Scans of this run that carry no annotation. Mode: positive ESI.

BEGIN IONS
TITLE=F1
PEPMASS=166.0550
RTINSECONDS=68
77.0378 15
77.0428 7
79.0559 7
84.9622 38
91.0541 16
93.0685 4
102.0482 20
102.0549 15
103.0541 100
104.0598 6
120.0784 74
120.0879 30
121.0926 6
148.0412 7
END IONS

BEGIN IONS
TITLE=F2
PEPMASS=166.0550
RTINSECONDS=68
77.0400 17
84.9609 63
91.0481 6
91.0561 19
93.0750 6
103.0513 86
103.0579 74
105.0572 11
105.0772 5
120.0796 100
120.0862 64
121.0884 21
133.0617 7
149.0388 7
END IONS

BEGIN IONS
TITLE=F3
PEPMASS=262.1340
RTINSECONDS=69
96.0390 6
96.0471 20
97.0281 28
112.1105 9
115.0464 6
127.0474 9
128.0422 7
144.0602 9
144.0661 25
145.0549 8
145.0658 6
162.0704 7
226.1430 19
244.1546 100
END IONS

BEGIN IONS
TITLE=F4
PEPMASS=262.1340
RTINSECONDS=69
96.0440 10
97.0274 5
97.0342 12
112.1163 6
112.1242 4
115.0380 5
126.0588 8
127.0380 7
140.1169 4
144.0653 16
162.0819 7
226.1448 24
244.1553 100
245.1584 9
END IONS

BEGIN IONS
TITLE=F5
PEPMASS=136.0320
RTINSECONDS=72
67.0302 5
77.0421 2
92.0263 23
94.0403 7
109.0560 2
119.0351 100
120.0357 2
120.0432 2
END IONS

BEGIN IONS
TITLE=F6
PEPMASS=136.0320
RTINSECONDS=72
92.0219 5
92.0269 12
93.0214 3
93.0296 2
94.0378 2
94.0425 4
94.0502 2
94.0667 1
116.8688 1
119.0351 100
119.0560 1
120.0325 2
120.0836 1
END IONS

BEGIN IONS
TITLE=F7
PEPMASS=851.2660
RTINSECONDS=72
455.0083 5
513.9630 3
595.8244 4
606.9688 3
627.0702 4
753.6015 4
851.2668 100
END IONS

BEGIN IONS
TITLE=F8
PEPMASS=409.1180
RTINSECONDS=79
84.0463 15
111.0441 16
111.0491 10
156.0631 26
156.0717 23
162.0540 17
202.0655 28
202.0767 36
208.0635 100
209.0561 9
224.0474 11
252.0497 25
277.0826 12
284.0799 19
END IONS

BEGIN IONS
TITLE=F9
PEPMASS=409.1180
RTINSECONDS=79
111.0438 20
111.0485 23
112.0776 26
126.0577 15
156.0683 51
158.0841 16
162.0564 23
202.0654 49
202.0772 36
208.0611 100
209.0652 15
252.0445 20
256.0903 17
295.1029 25
END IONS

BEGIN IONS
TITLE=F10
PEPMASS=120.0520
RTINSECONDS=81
74.0118 4
74.0157 4
77.0323 28
77.0381 100
78.0468 4
91.0522 16
91.0572 35
92.0619 13
93.0592 5
93.0712 7
94.0660 4
102.0434 8
103.0518 83
104.0578 17
END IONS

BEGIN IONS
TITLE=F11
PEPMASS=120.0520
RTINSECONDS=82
65.0363 5
77.0349 27
77.0409 49
91.0458 7
91.0554 42
102.0435 5
102.0545 8
103.0577 100
104.0573 7
118.0656 12
118.0714 7
END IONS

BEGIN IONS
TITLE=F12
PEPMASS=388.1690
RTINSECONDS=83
55.0507 7
100.1115 100
100.1206 24
127.0412 77
164.9984 9
185.0218 10
253.0052 12
270.9275 7
272.1646 9
281.0672 6
303.0580 11
306.0404 6
311.0312 10
331.0672 7
END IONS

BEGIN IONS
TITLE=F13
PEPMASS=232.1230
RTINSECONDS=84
68.0550 3
72.0455 18
73.0296 3
83.0821 4
83.0878 5
85.0320 21
96.0455 3
114.0533 30
114.0617 17
125.0010 4
132.0655 37
196.1312 4
214.1464 100
215.1492 16
END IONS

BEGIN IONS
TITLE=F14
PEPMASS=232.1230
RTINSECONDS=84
72.0428 15
72.0486 5
83.0905 6
85.0283 19
114.0504 19
114.0554 34
115.0431 5
124.1137 5
132.0599 15
132.0668 52
168.0989 4
214.1440 100
215.1486 10
215.1574 7
END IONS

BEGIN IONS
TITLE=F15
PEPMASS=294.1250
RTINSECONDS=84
86.0925 11
98.0943 14
114.9565 17
116.1067 11
156.0706 15
164.1102 15
201.0423 12
210.1073 31
212.1366 22
230.1372 100
230.1520 17
231.1391 13
258.1375 20
276.1449 13
END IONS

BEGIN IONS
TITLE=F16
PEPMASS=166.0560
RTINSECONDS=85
77.0356 3
77.0425 10
84.9585 11
84.9626 9
91.0554 18
93.0417 8
93.0674 6
103.0557 92
104.0557 3
104.0623 3
120.0498 3
120.0828 100
121.0804 5
121.0850 10
END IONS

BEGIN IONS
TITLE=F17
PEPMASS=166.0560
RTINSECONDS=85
77.0336 5
77.0414 12
79.0524 6
84.9599 25
91.0568 9
91.0624 8
93.0728 10
103.0550 100
104.0547 11
119.0768 8
120.0812 54
121.0896 4
124.0404 4
149.0531 3
END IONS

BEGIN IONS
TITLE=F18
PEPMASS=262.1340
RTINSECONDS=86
83.0842 4
84.0429 4
96.0409 5
96.0470 3
97.0270 11
112.1152 8
115.0406 14
127.0438 11
144.0652 15
144.0733 6
162.0766 8
226.1439 10
244.1543 100
245.1604 10
END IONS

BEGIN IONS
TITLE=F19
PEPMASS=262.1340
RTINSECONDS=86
83.0861 7
96.0424 4
97.0285 14
115.0424 3
127.0371 6
127.0441 6
144.0649 22
144.0751 4
145.0502 3
145.0599 3
162.0770 11
226.1466 15
244.1549 100
245.1570 10
END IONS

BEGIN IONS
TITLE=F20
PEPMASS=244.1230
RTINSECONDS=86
69.0373 14
96.0418 19
96.0870 38
97.0285 100
102.0539 24
112.1106 24
115.0431 29
126.0600 14
127.0415 23
133.0518 21
144.0663 52
155.9706 15
226.1418 15
227.1447 19
END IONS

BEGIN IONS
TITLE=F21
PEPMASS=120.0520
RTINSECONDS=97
50.0133 4
77.0333 21
77.0402 100
77.0441 47
79.0606 8
91.0507 27
91.0578 59
92.0543 4
93.0733 4
94.0337 7
103.0517 48
103.0582 70
118.0640 4
END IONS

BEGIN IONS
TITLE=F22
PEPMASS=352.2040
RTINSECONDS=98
83.0867 71
100.1092 72
100.1193 100
101.1115 5
101.1177 13
144.9951 6
156.9570 6
185.0427 7
193.9928 7
199.0003 18
217.9933 5
271.0230 9
288.1453 9
307.0996 5
END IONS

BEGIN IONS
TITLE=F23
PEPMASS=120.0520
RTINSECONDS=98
51.0248 15
60.9875 11
65.0403 7
76.0290 5
77.0400 100
78.0342 5
80.0538 14
91.0539 67
93.0578 5
102.0464 23
102.0556 5
103.0531 65
118.0647 12
END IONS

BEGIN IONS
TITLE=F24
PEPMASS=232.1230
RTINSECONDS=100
55.0567 6
72.0464 16
72.0515 6
73.0508 4
84.0502 3
85.0292 20
96.0436 5
114.0556 33
114.0648 5
115.0394 5
115.0525 3
132.0654 49
214.1465 100
215.1474 11
END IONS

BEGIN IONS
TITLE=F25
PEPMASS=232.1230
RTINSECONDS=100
55.0545 4
60.0466 4
72.0436 10
72.0479 7
83.0807 3
83.0873 7
84.0419 4
85.0282 10
114.0552 29
114.0632 8
132.0641 25
196.1415 5
214.1458 100
215.1487 7
END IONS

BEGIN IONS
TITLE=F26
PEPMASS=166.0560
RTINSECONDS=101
77.0364 4
77.0416 11
84.9576 9
84.9652 3
91.0556 11
93.0676 6
93.0734 10
102.0497 4
103.0544 100
104.0552 5
107.0538 6
119.0692 3
120.0811 98
121.0886 9
END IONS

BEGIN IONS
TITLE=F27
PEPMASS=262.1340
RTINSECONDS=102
69.0327 2
83.0870 2
96.0457 5
97.0278 17
97.0378 2
112.1105 3
115.0418 12
127.0434 9
144.0650 19
144.0755 3
162.0782 11
226.1434 7
244.1547 100
245.1597 10
END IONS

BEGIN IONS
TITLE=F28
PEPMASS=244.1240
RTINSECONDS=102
69.0324 19
83.0859 32
83.0907 12
96.0439 18
97.0295 100
98.0605 15
115.0407 37
126.0533 13
127.0370 33
127.0424 21
144.0646 66
144.0744 16
162.0800 18
226.1426 22
END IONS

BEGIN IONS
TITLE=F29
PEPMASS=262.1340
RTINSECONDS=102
83.0875 3
84.0459 2
96.0459 6
97.0297 23
112.1114 4
115.0368 4
115.0445 4
127.0392 6
144.0671 17
162.0759 11
226.1415 8
226.1532 4
244.1543 100
245.1580 8
END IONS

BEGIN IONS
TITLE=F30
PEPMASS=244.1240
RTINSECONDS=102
83.0897 14
84.0440 16
85.0365 24
96.0449 23
96.0502 19
97.0273 76
97.0349 33
103.0410 14
112.1111 17
115.0346 49
127.0350 32
127.0414 18
144.0661 100
226.1402 22
END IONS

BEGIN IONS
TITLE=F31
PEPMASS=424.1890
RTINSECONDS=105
85.0344 7
112.1094 7
112.1171 15
130.0367 6
131.0993 6
132.0760 8
179.1295 8
226.1516 17
241.1266 7
244.1552 100
245.1412 8
245.1627 8
335.0640 8
406.2043 26
END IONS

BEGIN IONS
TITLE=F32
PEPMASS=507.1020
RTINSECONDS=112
170.0292 17
226.0526 18
297.0717 18
305.0736 17
319.0421 18
332.0852 82
345.1365 24
370.0851 19
388.0854 25
392.0915 100
406.2114 46
416.2605 54
426.1365 22
491.0375 17
END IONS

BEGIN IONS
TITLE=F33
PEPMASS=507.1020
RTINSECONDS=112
116.0757 35
148.0851 61
149.0620 33
198.0383 36
227.0344 33
242.0329 50
274.0192 71
286.0422 38
303.9316 75
332.0764 100
346.3922 39
390.8351 63
392.0888 50
463.1307 38
END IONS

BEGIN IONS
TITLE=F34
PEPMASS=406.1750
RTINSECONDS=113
126.0613 9
186.0809 8
187.0988 11
204.0378 8
226.1390 12
234.9834 8
244.1547 100
245.1579 10
247.0205 10
249.9639 9
290.9919 8
324.1373 11
339.9942 18
388.1857 9
END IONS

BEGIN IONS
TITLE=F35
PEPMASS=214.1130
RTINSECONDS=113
60.0411 14
68.0529 10
72.0454 100
83.0836 25
83.0904 26
85.0303 75
86.0583 26
104.0755 14
114.0545 87
114.0621 38
132.0624 39
132.0688 83
134.1007 22
134.8478 15
END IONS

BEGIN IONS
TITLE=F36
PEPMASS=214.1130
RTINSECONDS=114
55.0565 34
72.0425 57
83.0825 19
83.0871 17
85.0287 36
85.0349 33
97.0928 21
114.0556 46
114.0625 30
122.0698 18
131.9402 21
132.0662 100
138.0928 34
154.1039 18
END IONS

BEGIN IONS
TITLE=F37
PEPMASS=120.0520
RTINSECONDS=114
65.0373 1
77.0387 100
78.0416 3
78.0480 1
91.0545 38
92.0568 1
93.0561 1
93.0689 2
102.0448 6
102.0527 3
103.0545 87
104.0570 7
118.0654 7
END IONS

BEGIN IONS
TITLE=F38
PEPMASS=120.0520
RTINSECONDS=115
65.0368 1
77.0386 100
78.0420 3
91.0544 40
92.0584 3
93.0727 2
102.0466 9
103.0542 79
104.0567 3
104.0642 2
117.0620 1
118.0664 6
END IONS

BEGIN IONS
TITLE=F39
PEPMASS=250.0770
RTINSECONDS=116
61.0445 7
85.0309 20
96.0895 11
122.0267 7
124.0374 12
135.0651 14
150.0201 22
158.0314 8
168.0306 100
169.0299 11
169.0968 15
186.0278 12
186.0715 7
212.1276 14
END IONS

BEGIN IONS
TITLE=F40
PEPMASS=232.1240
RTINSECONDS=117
55.0551 3
72.0439 18
83.0871 9
84.0442 1
85.0295 13
112.1151 5
114.0553 25
115.0366 1
132.0659 48
133.0695 1
172.1355 2
196.1334 2
214.1442 100
215.1505 11
END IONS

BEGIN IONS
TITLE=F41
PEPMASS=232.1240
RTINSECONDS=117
60.0454 3
72.0448 21
83.0850 7
85.0295 12
96.0471 2
110.0986 3
112.1117 2
114.0557 38
115.0382 2
132.0647 27
132.0728 17
196.1344 4
214.1442 100
215.1494 10
END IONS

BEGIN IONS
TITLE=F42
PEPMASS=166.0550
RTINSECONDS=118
77.0389 16
84.9592 100
91.0527 10
93.0585 6
93.0689 11
102.0442 4
103.0543 80
103.0650 10
104.0652 4
115.0089 5
120.0802 56
120.0891 31
121.0870 10
123.0538 6
END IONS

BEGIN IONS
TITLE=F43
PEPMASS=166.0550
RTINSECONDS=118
77.0392 6
77.0437 7
78.0407 7
84.9596 100
84.9663 20
98.9751 4
102.0493 7
103.0483 12
103.0563 51
103.0655 16
104.0618 14
120.0794 64
121.0803 7
164.0600 6
END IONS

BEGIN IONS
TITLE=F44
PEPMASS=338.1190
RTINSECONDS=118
132.0636 8
148.9933 6
157.0920 6
164.0705 5
164.0984 5
174.0773 28
174.0838 12
176.0578 8
204.9884 6
206.1057 100
207.1252 8
215.0675 10
276.0276 6
280.1218 9
END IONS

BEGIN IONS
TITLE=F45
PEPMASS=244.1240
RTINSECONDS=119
83.0849 15
84.0442 5
85.0285 6
96.0460 25
97.0290 100
98.0618 6
112.1142 7
115.0398 21
127.0409 16
144.0661 53
145.0517 7
162.0782 9
226.1398 9
226.1506 10
END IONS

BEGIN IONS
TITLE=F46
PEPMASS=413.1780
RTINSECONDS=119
108.0608 3
152.0510 100
153.0467 3
154.0455 5
162.0478 3
190.9241 9
209.0781 4
218.1333 4
223.0548 6
230.8742 4
244.1566 59
245.1597 9
262.1660 10
269.0678 3
END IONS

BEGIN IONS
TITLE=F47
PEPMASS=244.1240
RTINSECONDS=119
69.0351 11
83.0868 21
84.0424 3
84.0474 6
96.0447 24
97.0287 100
112.1133 7
115.0393 27
126.0564 10
127.0419 17
144.0659 52
145.0506 3
162.0754 12
226.1451 21
END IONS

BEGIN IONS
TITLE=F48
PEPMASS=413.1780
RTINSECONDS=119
108.0626 8
112.1124 5
130.0893 5
152.0486 100
153.0515 18
213.9809 7
232.9701 5
244.1542 50
245.1543 18
262.1637 32
262.1736 11
271.0564 5
273.0038 5
282.0913 11
END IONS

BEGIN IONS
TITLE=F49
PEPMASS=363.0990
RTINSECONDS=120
83.0680 12
97.0263 11
130.0834 11
141.1485 39
166.0582 11
214.1430 100
214.1583 21
232.1597 78
234.9507 13
266.1751 11
284.0245 11
300.0970 12
323.2645 12
346.1864 33
END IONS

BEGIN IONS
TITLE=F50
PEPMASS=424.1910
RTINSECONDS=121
127.0412 2
144.0645 1
162.0756 2
226.1444 13
227.1472 1
244.1555 100
245.1579 9
262.1584 2
262.1711 3
388.2018 1
406.2076 26
407.2035 2
407.2182 2
407.2309 1
END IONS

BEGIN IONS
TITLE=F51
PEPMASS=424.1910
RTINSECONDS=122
112.1117 2
144.0636 2
162.0737 1
178.1238 1
182.1205 1
226.1438 12
228.1568 1
244.1541 100
245.1587 10
245.1724 1
262.1628 3
406.2071 27
407.2055 3
407.2231 4
END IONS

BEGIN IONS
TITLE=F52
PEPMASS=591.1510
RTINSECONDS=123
156.0667 8
165.0204 10
167.0302 7
176.0678 5
201.0964 5
203.1445 4
219.0979 100
220.0993 14
221.1124 8
357.2018 6
390.1970 11
406.0829 5
488.6527 10
573.0544 6
END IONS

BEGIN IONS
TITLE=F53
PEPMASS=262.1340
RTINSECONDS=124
83.0861 4
96.0448 25
97.0295 15
112.1107 4
115.0407 6
126.0547 2
127.0397 5
144.0656 20
145.0489 2
162.0776 8
178.1222 5
226.1448 20
244.1546 100
245.1590 9
END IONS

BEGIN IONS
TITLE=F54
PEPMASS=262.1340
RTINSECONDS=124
83.0856 3
96.0445 32
97.0291 12
112.1127 6
115.0409 6
126.0548 2
127.0398 5
144.0660 16
162.0751 5
162.0843 2
178.1214 4
226.1437 18
244.1547 100
245.1590 11
END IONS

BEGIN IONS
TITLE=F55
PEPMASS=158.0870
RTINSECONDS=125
55.0502 14
55.0538 38
55.0583 43
56.0591 7
70.0675 25
76.0413 14
83.0857 100
83.0933 16
85.0728 6
116.0596 22
116.9715 8
119.0853 7
130.0654 7
138.0462 6
END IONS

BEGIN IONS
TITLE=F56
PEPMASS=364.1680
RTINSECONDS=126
127.0404 9
132.0679 18
140.0837 9
144.0652 10
157.1398 13
164.1048 12
214.1430 100
216.0879 11
217.0761 10
232.1150 12
232.1522 27
281.1539 11
346.1884 36
346.2037 17
END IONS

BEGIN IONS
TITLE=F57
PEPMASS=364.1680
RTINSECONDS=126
115.0413 8
130.0333 6
166.0612 7
178.1287 9
196.1317 7
204.0700 5
214.1458 100
215.1436 12
215.1520 6
220.0748 8
232.1554 24
258.0488 5
321.1547 7
346.1908 42
END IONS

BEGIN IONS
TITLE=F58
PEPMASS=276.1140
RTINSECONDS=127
84.0462 7
96.0447 100
97.0306 17
97.0509 6
140.0351 6
142.1237 6
158.0462 37
176.0556 19
178.1238 29
235.0195 7
240.1253 72
241.1227 8
241.1310 10
258.1324 56
END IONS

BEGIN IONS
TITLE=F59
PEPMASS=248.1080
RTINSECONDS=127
97.0432 5
103.0361 6
114.0645 4
121.0347 4
139.0476 5
148.0573 4
149.0337 29
149.0470 10
166.0609 100
166.0727 18
167.0652 9
167.0813 6
202.0542 5
213.1154 7
END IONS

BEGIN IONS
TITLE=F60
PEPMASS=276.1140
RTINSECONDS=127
69.0344 6
70.0315 5
96.0449 100
96.0538 16
97.0303 8
112.0459 7
140.0362 6
158.0455 49
176.0552 7
178.1233 14
179.1273 7
240.1241 49
258.1307 20
258.1489 11
END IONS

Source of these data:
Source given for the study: cover crops
Preparation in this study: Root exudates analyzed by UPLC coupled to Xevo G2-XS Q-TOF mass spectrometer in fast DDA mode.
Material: root exudate
Dataset: CoverCrop RootExudates LCMS/MS DDA
MassIVE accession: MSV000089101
